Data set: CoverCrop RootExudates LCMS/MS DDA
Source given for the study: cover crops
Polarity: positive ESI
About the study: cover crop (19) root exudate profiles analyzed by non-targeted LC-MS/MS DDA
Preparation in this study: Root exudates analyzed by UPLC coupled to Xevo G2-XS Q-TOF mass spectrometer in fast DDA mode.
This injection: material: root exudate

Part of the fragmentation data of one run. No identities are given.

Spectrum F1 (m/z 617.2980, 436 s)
# MAJOR, >40%
211.0999,233.0788,253.2092,279.0641,286.1211,418.2915,421.3581,464.4127,481.7834,533.5833,567.4474,577.0114,577.8650,587.3020,588.2791,605.6553
# MODERATE, 10-40%
188.1548,600.3593

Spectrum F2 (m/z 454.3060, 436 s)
# MAJOR, >40%
290.2085
# MODERATE, 10-40%
159.1116,257.1225,290.2216,291.2069,305.0714,351.1952,373.1392
# MINOR, <10%
119.0923,139.0559,162.1245,172.1264,265.1395,291.2257,333.1572,415.1715,416.1790,452.0968

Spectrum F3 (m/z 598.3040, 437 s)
# MAJOR, >40%
153.0957,395.0669,502.7381
# MODERATE, 10-40%
193.1136,205.0905,221.1365,337.1817,393.2359,418.2015,421.2191,434.8051,461.1323,467.3774,470.1483,479.2471,542.2853,566.3451,591.2664

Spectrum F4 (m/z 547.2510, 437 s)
# MAJOR, >40%
201.1101,201.1203,202.1265,207.0708,401.2172
# MODERATE, 10-40%
149.0239,152.0728,199.1115,214.1430,215.1538,227.1765,229.0547,271.0532,292.1471,339.1304,392.3015,500.3072,507.3495

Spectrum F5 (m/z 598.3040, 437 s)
# MAJOR, >40%
135.0783,149.0270,207.0701,265.1183,266.1067,317.1289,319.0238,408.9770,461.2343,489.2479,491.2601,495.2289,499.9954,531.1218,580.3608,581.2947
# MODERATE, 10-40%
516.2635,549.3223

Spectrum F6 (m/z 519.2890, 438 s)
# MAJOR, >40%
115.0390,135.0874,201.1377,207.0660,265.1070,265.1246,295.1342,326.9588,383.2022,447.2869,447.3118,448.1467,448.3016,461.1469,462.1397
# MODERATE, 10-40%
150.0989,245.1148,456.6718

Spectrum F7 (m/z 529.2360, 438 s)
# MAJOR, >40%
124.1253,149.0271,207.0650,219.1728,265.0982
# MODERATE, 10-40%
67.0565,121.0202,189.0589,215.1006,227.1173,263.1270,265.1086,303.9531,346.2280,373.1224,386.3757,430.2031,465.3190

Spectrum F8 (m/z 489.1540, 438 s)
# MAJOR, >40%
149.0235,207.0636,265.1075
# MODERATE, 10-40%
149.0314,150.0249,207.0749,266.1100,297.0415,351.3008,355.0792,356.0864
# MINOR, <10%
133.0808,189.0548,206.0484,259.0717,279.1415,438.7971,445.1987

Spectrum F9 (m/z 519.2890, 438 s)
# MAJOR, >40%
265.1152,447.2914,461.1474
# MODERATE, 10-40%
147.1163,149.0941,161.0639,193.1728,235.0685,238.1372,243.1095,276.1310,295.1047,295.1157,353.7217,448.2992,462.1675,487.2597,501.3289

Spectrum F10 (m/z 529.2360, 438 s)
# MAJOR, >40%
149.0240,207.0736,529.2413
# MODERATE, 10-40%
135.0809,150.0312,207.0626,208.0682,258.1307,265.1012,285.1672,305.1002,309.1577,373.8062,389.2531,420.0609,433.2316,490.2159,493.2953

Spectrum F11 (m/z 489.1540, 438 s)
# MAJOR, >40%
149.0242,207.0649,265.1077
# MODERATE, 10-40%
189.0541,207.0795,208.0783,297.0398,305.1004,349.1216,355.0821,356.0864
# MINOR, <10%
149.0943,213.1024,266.2626,307.2151,352.2991,448.1388,471.2338

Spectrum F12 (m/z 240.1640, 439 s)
# MAJOR, >40%
111.0438,130.1589
# MODERATE, 10-40%
128.1442,130.1712
# MINOR, <10%
95.0897,105.0705,112.0488,121.1007,135.1174,146.0482,147.0854,149.1333,172.0819,197.1011,211.1336,222.1394,225.1108,240.1669

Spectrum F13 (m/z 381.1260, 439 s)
# MAJOR, >40%
129.0601,143.0083,155.0082,165.1685,168.0406,242.0940,295.1670,310.1916,316.1377,337.3086,339.2020,340.1562,340.2011,341.0981,364.1471
# MODERATE, 10-40%
215.1411,255.0512,344.1649

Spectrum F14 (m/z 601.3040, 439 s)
# MAJOR, >40%
117.9958,124.0828,144.0704,207.0796,220.1809,297.7151,307.1534,345.1324,363.1713,390.1664,428.2831,453.1156,527.2100,543.2385,586.5754,592.3087
# MODERATE, 10-40%
149.0255,550.6693

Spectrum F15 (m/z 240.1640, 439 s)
# MAJOR, >40%
111.0446,130.1597
# MINOR, <10%
91.0548,128.1401,131.1586,131.1675

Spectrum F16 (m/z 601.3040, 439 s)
# MAJOR, >40%
203.1074,262.1809,330.2817,349.1757,472.2679,474.2553,507.0742,513.9106,543.1372,572.2941,572.8074
# MODERATE, 10-40%
265.1074,305.2549,316.1708,326.1030,408.7274,465.2824,564.3991

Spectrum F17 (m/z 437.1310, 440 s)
# MAJOR, >40%
108.0496,197.0462,274.1517,306.0392,313.2010,317.0913,335.1214,343.1310,345.2950
# MODERATE, 10-40%
94.8607,181.1031,224.1358,243.0543,302.1937,335.1786,338.1337,356.2170,420.3107

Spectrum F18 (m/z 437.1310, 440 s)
# MAJOR, >40%
103.0575,139.0976,149.0242,167.0669,169.1201,197.0492,215.1864,225.2476,248.1028,249.0895,290.2124,300.1646,318.2254,337.0265,351.1360,363.7023,379.2876,420.9536

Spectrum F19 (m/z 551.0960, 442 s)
# MAJOR, >40%
179.0342,207.0663,229.0480
# MODERATE, 10-40%
229.0618,305.0660,305.1147,413.1278
# MINOR, <10%
149.0217,149.0347,157.0533,171.0005,171.0079,230.0463,287.1325,363.1063,460.7074,511.1598,511.1782

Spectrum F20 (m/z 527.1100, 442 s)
# MAJOR, >40%
89.0587,103.0779,171.0898,207.0620,215.0938,224.0583,245.0541,256.1427,261.0475,265.1141,279.1906,321.1417,322.1621,329.2083,332.1787,344.1273,363.1399,509.2403

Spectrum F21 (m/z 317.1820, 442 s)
# MAJOR, >40%
201.1643
# MODERATE, 10-40%
119.0886,145.1010,145.1087,229.1568,229.1671,230.1701,271.2115,277.1757,281.1847,299.2029
# MINOR, <10%
143.0835,185.0947,199.1488,236.2058,246.1001,271.1992,277.1886

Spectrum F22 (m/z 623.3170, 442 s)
# MAJOR, >40%
141.0770,467.0456,569.1901
# MODERATE, 10-40%
183.1810,199.1594,265.1121,321.0807,324.1957,331.0509,416.0138,453.9063,457.2479,514.9318,558.2655,577.2840,583.0554,584.0515,615.3907

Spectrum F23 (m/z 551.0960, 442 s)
# MAJOR, >40%
179.0326,229.0485
# MODERATE, 10-40%
207.0667,511.1718
# MINOR, <10%
121.0325,149.0230,149.0331,171.0217,230.0491,265.1065,303.1367,385.0872,411.0407,413.1056,413.1265,436.1344,437.2259,511.1520

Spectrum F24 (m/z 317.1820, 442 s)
# MAJOR, >40%
201.1648,229.1577,277.1762
# MODERATE, 10-40%
119.0827,197.1299,211.1455,230.1706,299.2079,300.2725
# MINOR, <10%
105.0702,131.0823,133.1016,202.1708,229.1437,229.1765,271.2123,275.2197,281.1950

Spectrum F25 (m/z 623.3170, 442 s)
# MAJOR, >40%
207.0745,295.2331,409.0035,507.1334,507.2025,537.1608
# MODERATE, 10-40%
144.0737,262.0663,281.1123,395.1719,397.3017,398.3143,428.0195,583.0617,584.0759,594.3025,595.2104,603.3126

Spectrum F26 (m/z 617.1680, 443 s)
# MAJOR, >40%
207.0684,265.1102,297.1602,403.0997
# MODERATE, 10-40%
205.1195,215.0921,265.0956,293.1862,379.1842,421.1532,451.3087,461.1548,516.9154,517.0841,533.1302,537.1380,570.3175,578.4251

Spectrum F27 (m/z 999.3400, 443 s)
# MAJOR, >40%
511.1576
# MODERATE, 10-40%
512.1551,512.1741
# MINOR, <10%
610.3635

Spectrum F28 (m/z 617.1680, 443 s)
# MAJOR, >40%
265.1066,403.1045
# MODERATE, 10-40%
135.1212,189.0609,247.0568,265.1173,266.1154,332.2030,363.1086,400.3757,404.1140,421.1338,421.1478,422.1676,422.1986,443.1313,453.1365,507.9028

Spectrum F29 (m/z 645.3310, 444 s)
# MAJOR, >40%
149.0305,157.0509,207.0654,265.1114,389.1719,413.1311,421.2393,479.1633,538.1082,616.8216
# MODERATE, 10-40%
207.0541,229.0833,255.1231,421.1790,425.2252,479.1324,482.1663,558.2955

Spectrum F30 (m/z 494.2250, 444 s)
# MAJOR, >40%
105.0748,133.0631,144.0801,147.0856,149.0576,155.0369,171.0696,179.1119,210.1526,243.1409,265.1080,265.1194,321.0661,369.0250,437.1319,441.2257,465.2264,486.2741

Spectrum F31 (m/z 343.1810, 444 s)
# MAJOR, >40%
155.1215,220.9551
# MODERATE, 10-40%
93.0412,96.0486,134.9388,157.0092,157.0953,165.0052,175.0144,178.0343,197.1387,218.9635,227.1825,235.1107,274.0415,303.0980,326.1825,330.3018

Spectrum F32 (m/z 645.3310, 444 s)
# MAJOR, >40%
131.0705,157.0503,177.0538,207.0629,248.1189,355.0822,396.1921,413.1297,414.1300,497.1189,521.9434,522.1586,525.2601,587.9794,604.2581,604.2935,616.3299,628.2609

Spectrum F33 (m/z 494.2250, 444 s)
# MAJOR, >40%
265.1093,272.1135,437.1507,438.7802,465.7532
# MODERATE, 10-40%
145.1049,206.1664,207.0667,265.1222,333.1368,361.6772,370.2147,393.2161,409.1689,416.2141,418.1968,431.2024,437.1306

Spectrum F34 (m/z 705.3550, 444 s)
# MAJOR, >40%
705.3636
# MINOR, <10%
191.1240,238.9121,291.1653,294.2206,395.2875,438.6530,469.0756,484.1724,514.3947,540.2715,569.0494,582.4326,597.3438,602.1917,669.8508,671.8246,688.3777

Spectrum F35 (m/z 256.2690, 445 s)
# MAJOR, >40%
71.0863,144.1691,144.1752,185.1238,199.1365,238.1567
# MODERATE, 10-40%
88.0758,145.1810,184.1131,185.1172,198.1273,198.1360,214.1540,222.1349,227.0753,237.1515,238.1658,241.1853

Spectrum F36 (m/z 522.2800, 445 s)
# MAJOR, >40%
255.0968,309.0728,403.1078,407.7543
# MODERATE, 10-40%
209.0784,219.1758,228.1707,255.0810,264.1276,298.1259,327.1191,328.7254,347.1972,361.1614,375.1519,381.1347,403.0826,421.9703

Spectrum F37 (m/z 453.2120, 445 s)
# MAJOR, >40%
101.0602,207.0701,235.0963,235.1930,335.2625,377.1870
# MODERATE, 10-40%
101.1074,146.1031,201.1713,204.9886,205.1315,235.1766,248.0621,248.1000,256.0615,325.1267,327.2365,411.1501

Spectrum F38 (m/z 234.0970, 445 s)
# MAJOR, >40%
206.1050
# MODERATE, 10-40%
91.0512,105.0727,107.0508,135.0818,136.9952,156.0739,164.1076,178.1302,191.0746,192.0904,192.1048,193.1038,194.1028,204.0845,204.1484,207.1015,232.1098

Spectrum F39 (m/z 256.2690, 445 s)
# MAJOR, >40%
185.1175,199.1313,213.1521
# MODERATE, 10-40%
144.1679,144.1771,147.0682,153.0713,155.0827,170.1133,184.1084,184.1237,185.1277,186.1284,198.1396,200.1489,214.1645,238.1567,241.1863

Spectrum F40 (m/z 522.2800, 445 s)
# MAJOR, >40%
149.0263,255.0826,292.1952,309.0746,396.8932,403.0980,494.7614
# MODERATE, 10-40%
201.0524,207.0687,235.1790,247.0614,281.2618,310.0973,313.0908,321.1654,322.9914,347.1467,441.2610

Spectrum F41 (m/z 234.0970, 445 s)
# MAJOR, >40%
206.0981
# MODERATE, 10-40%
74.0222,123.0821,133.0991,161.0892,164.1104,191.0800,192.0663,193.0874,193.0967,206.1357,207.1004,207.1104,218.1004,219.1120
# MINOR, <10%
116.0602,158.1042,159.0892

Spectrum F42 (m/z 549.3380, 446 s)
# MAJOR, >40%
229.1649,261.0330,265.1249,279.0540,291.1839,321.0716,343.2031,363.1678,363.2155,421.2306,432.1409,477.2205,531.3041,539.7761
# MODERATE, 10-40%
312.1756,363.1112,415.9993,427.8022

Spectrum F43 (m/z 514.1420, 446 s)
# MAJOR, >40%
125.1001,134.0779,266.1093,273.1010,310.0824,318.2860,351.0984,367.1095,367.1341,369.1661,408.2882,414.2173,415.2827,468.2332,469.1800,496.2661,497.2044,497.2513

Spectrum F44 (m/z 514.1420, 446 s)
# MAJOR, >40%
143.1061,207.0686,221.1219,263.1262,265.1060,268.1264,295.1933,346.0485,358.2976,367.1143,423.2313,440.2094,495.2731
# MODERATE, 10-40%
87.0512,267.1177,295.1349,496.2037,497.2008

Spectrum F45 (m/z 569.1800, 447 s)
# MAJOR, >40%
345.1351,363.1436,511.1663
# MODERATE, 10-40%
207.0636,219.1697,254.7992,265.1114,345.1199,345.1469,346.1352,355.0787,399.2065,413.1276,430.0332,512.1573,527.3406,528.1295,551.2507

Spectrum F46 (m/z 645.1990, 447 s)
# MAJOR, >40%
133.0970,149.0212,157.0504,207.0625,291.0932,340.0573,413.1248,439.1057,471.1887,497.1551
# MODERATE, 10-40%
252.0995,270.9957,355.0863,440.0910,453.2204,471.1585,584.2572,628.3581

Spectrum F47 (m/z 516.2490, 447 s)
# MAJOR, >40%
133.0864,226.1796,249.1170,265.1105,267.1439,278.9842,286.1844,314.7237,386.2013,389.2211,434.7867,436.2281,470.2244,471.2743,487.2551,488.2440,507.2629,507.2836

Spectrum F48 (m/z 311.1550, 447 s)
# MAJOR, >40%
209.1180
# MODERATE, 10-40%
210.1220
# MINOR, <10%
91.0562,107.0502,113.9673,138.0995,145.0119,153.0560,154.0674,166.1614,181.0489,181.1244,189.0068,191.1042,199.0714,209.0773,237.1035,237.1168

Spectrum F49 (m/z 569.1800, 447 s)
# MAJOR, >40%
149.0255,207.0678,345.1281,363.1421
# MODERATE, 10-40%
228.1719,278.1222,301.0802,345.1450,352.1239,355.0958,429.3036,509.3182,511.1567,533.2800,551.3628,554.5049,555.2754,563.9659

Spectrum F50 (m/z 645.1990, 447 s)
# MAJOR, >40%
111.0830,207.0652,247.1066,251.0912,251.1033,265.1089,346.6888,355.1038,362.7121,413.1121,414.1243,427.2149,471.1711,471.8692,497.1449,585.3004,616.3481
# MODERATE, 10-40%
439.1108

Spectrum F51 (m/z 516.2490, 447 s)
# MAJOR, >40%
133.0935,207.0759,317.1600,340.1452,342.1010,402.2900,403.0530,413.2302,417.2840,429.1516,430.1543,445.2864,453.2058,476.2087,476.2412,487.2562,507.7668,513.3575

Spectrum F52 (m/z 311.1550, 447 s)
# MAJOR, >40%
209.1177
# MODERATE, 10-40%
153.0559
# MINOR, <10%
91.0542,121.0383,121.1006,125.0609,145.1050,157.1040,181.1231,191.1056,191.1179,203.0781,210.1184,210.1255,223.2164,237.1083,237.1188,271.1140

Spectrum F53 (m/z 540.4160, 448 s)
# MAJOR, >40%
294.2451,311.2692,312.2581
# MODERATE, 10-40%
194.1579,293.2593,328.2952,329.2837,522.4305,523.4118,523.4338
# MINOR, <10%
295.2435,310.2878,313.2681,329.3063,504.4185,505.4289,522.4490,523.4486

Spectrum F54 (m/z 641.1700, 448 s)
# MAJOR, >40%
435.1247,493.1766
# MODERATE, 10-40%
149.0260,229.0518,311.1115,386.7424,413.1216,427.7050,435.0988,478.7504,490.1875,493.1501,494.1777,501.2579,541.1992,558.2890,594.2908,608.4593

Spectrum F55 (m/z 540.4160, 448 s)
# MAJOR, >40%
294.2448,311.2703,312.2594,522.4297
# MODERATE, 10-40%
194.1525,293.2690,295.2486,329.2792,504.4282,523.4257
# MINOR, <10%
167.1531,194.1618,310.2859,313.2524,313.2657,328.2975,504.4088,523.4025

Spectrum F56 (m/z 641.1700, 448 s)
# MAJOR, >40%
435.1259,493.1794,641.1722
# MODERATE, 10-40%
183.0333,207.0624,229.0584,243.1019,269.1049,312.2629,367.1380,367.8899,436.1126,493.1506,517.0493,529.1475,554.2915,615.9672,624.2800

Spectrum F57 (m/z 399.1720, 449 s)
# MAJOR, >40%
327.1418
# MODERATE, 10-40%
225.0757,235.2167,235.2249,271.0820,281.1429
# MINOR, <10%
153.1420,207.0643,211.0617,236.2147,253.0835,271.0947,274.0899,281.1310,283.1142,328.1429,328.1570,359.2145

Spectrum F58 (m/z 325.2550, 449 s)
# MAJOR, >40%
180.1755,208.1703
# MODERATE, 10-40%
138.1307
# MINOR, <10%
95.0873,100.1107,100.1169,101.1199,107.0866,110.0997,163.1520,181.1781,196.1838,204.9900,209.1697,209.1826,226.1798,264.1595,325.2588

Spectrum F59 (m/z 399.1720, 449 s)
# MAJOR, >40%
235.2187,327.1426
# MODERATE, 10-40%
153.1387,281.1387,328.1487
# MINOR, <10%
207.0645,211.0609,225.0755,236.2198,253.0724,271.0844,281.1505,282.1332,282.1442,283.1112,283.1232,343.1378,359.1277

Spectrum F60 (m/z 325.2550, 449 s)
# MAJOR, >40%
180.1764,208.1727
# MODERATE, 10-40%
100.1107,163.1499
# MINOR, <10%
83.0858,84.0887,95.0912,96.0910,98.9851,110.0981,124.1182,138.1292,181.1809,190.1633,199.1145,209.1714,209.1852,267.1932

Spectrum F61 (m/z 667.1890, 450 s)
# MAJOR, >40%
265.1158
# MODERATE, 10-40%
149.0238,149.0315,150.0256,171.0693,207.0814,208.0792,281.1897,348.1478,361.1284,435.1638,439.3553,444.2180,501.2748,524.3561,551.9977,588.2552,609.2296

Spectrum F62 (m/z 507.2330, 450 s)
# MAJOR, >40%
207.0646,239.0886,265.1076
# MODERATE, 10-40%
189.0522,194.0970,240.2333,240.2420,247.0596,265.1221,266.1112,295.6751,305.1112,319.9059,328.1570,407.2110,410.3340,470.2499,490.0755

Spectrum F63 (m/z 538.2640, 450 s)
# MAJOR, >40%
538.2608
# MODERATE, 10-40%
202.1677,224.0636,255.9422,256.1398,277.2097,288.1606,301.1679,358.7988,381.1393,433.2484,452.2937,468.8060,508.5099,509.7688,510.2615,516.2869,529.2827

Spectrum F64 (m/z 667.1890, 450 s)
# MAJOR, >40%
149.0247,207.0689,265.1028,265.1156,265.1292,650.3233
# MODERATE, 10-40%
179.1111,367.2891,443.1723,470.3318,573.4792,574.1807,609.1651,613.3693,626.2692,627.3123,632.2782,650.2785

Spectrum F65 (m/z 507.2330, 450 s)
# MAJOR, >40%
101.0810,149.0317,167.0766,207.0647,223.0959,225.0786,225.1144,240.2271,247.0628,265.1093,267.1319,301.1147,303.1555,305.1126,306.1124,408.2169,481.2748,498.2784

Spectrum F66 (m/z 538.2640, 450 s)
# MAJOR, >40%
203.0838,207.0670,215.0535,236.0797,249.1217,269.0904,282.0644,282.1826,291.0958,365.3229,382.9928,450.2003,456.7730,473.8132,502.1738,509.2913,529.2761,529.7864

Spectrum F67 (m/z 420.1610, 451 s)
# MAJOR, >40%
123.1160,191.1488,197.1578,214.1747,229.0486,233.9627,255.1242,275.1632,279.1534,281.1561,309.2655,321.1792,346.1777,359.1800,359.1935,362.2281,373.2034,413.0941

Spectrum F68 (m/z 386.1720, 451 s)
# MAJOR, >40%
304.2213,304.2325,305.2363
# MODERATE, 10-40%
149.0295,167.1531,183.0309,195.0677,204.0626,258.2457,275.1214,288.2394,305.9017,345.1101,345.1520,345.1950,345.2480,354.1441,359.1594

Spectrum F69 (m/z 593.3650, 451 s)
# MAJOR, >40%
112.1030,237.1483,335.1573,408.9921,442.2691,479.2345,519.2370,576.3284,583.7589
# MODERATE, 10-40%
221.1499,223.1178,281.1051,287.1233,430.3071,443.2612,462.2499,483.9629,546.2723

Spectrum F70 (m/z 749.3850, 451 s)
# MAJOR, >40%
749.3956
# MINOR, <10%
95.0857,209.1214,221.1323,285.0534,403.1041,451.1705,511.3030,544.0284,549.7592,624.3613,651.9254,655.8868,686.2252,688.0021,700.8105,716.1250,720.3665

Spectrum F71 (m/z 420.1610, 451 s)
# MAJOR, >40%
99.0898,121.0358,142.1661,189.0540,216.1189,263.0899,359.1801,380.1608,384.2206,403.2005,403.2206
# MODERATE, 10-40%
134.1098,207.0728,252.1378,273.0767,277.0709,336.1392,385.2502

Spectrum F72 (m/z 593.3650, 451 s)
# MAJOR, >40%
151.0793,191.0988,213.0917,291.1290,293.1684,302.2195,311.1579,317.1037,374.3411,387.7387,400.2509,432.2816,482.2287,515.2607,535.1739,537.2429,557.2289,575.2596

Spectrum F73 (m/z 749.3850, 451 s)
# MAJOR, >40%
749.3753
# MODERATE, 10-40%
133.0826,285.1576,440.1930,474.2274,520.4678,526.7258,621.0989,622.8267,626.1058,691.3044,731.3211,732.3535,744.3208
# MINOR, <10%
190.1731,386.2128,523.1992,671.7712

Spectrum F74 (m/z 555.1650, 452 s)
# MAJOR, >40%
119.0893,165.1264,189.0582,195.1081,228.1142,229.0639,265.1096,304.2303,327.1172,327.1294,330.1863,389.1690,435.1347,437.2302,478.3457,497.1424,515.2574,537.3145
